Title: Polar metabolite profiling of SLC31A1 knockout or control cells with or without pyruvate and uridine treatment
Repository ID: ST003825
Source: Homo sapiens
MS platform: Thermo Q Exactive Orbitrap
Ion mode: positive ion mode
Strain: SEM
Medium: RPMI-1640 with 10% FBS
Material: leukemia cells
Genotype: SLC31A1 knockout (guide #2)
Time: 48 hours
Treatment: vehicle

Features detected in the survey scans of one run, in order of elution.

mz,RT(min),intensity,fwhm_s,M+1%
169.973,5.26,5.3e4,41,-
156.029,5.26,5.0e4,65,-
319.019,5.26,4.8e4,52,-
214.032,5.26,4.7e4,18,-
160.043,5.26,4.5e4,9,-
259.045,5.26,4.4e4,9,-
224.055,5.26,4.1e4,7,-
454.054,5.28,4.3e5,13,21
285.071,5.28,2.7e5,15,-
157.061,5.28,1.8e5,68,-
697.014,5.28,1.7e5,19,34
413.081,5.28,1.1e5,16,-
403.003,5.28,1.1e5,12,-
146.081,5.28,9.4e4,19,-
528.074,5.28,9.3e4,16,-
209.059,5.28,8.4e4,22,-
493.119,5.28,8.1e4,15,-
329.060,5.28,6.4e4,10,-
303.053,5.28,6.3e4,16,-
345.086,5.28,5.9e4,12,-
535.091,5.28,4.9e4,13,-
286.103,5.28,3.7e4,16,-
215.066,5.31,2.7e5,66,13
271.038,5.31,1.6e5,15,-
144.102,5.31,9.3e4,27,-
526.022,5.31,7.4e4,13,-
355.064,5.31,4.2e4,16,-
127.050,5.31,4.1e4,77,-
185.056,5.31,4.0e4,41,-
103.955,5.31,3.9e4,30,-
358.123,5.33,1.2e5,27,-
176.092,5.33,1.1e5,25,-
395.070,5.33,7.1e4,10,-
124.021,5.33,5.6e4,35,-
139.113,5.33,5.6e4,7,-
108.044,5.33,4.5e4,41,-
199.108,5.33,4.3e4,24,-
257.113,5.33,3.7e4,30,-
199.071,5.33,3.5e4,21,-
154.061,5.33,3.4e4,28,-
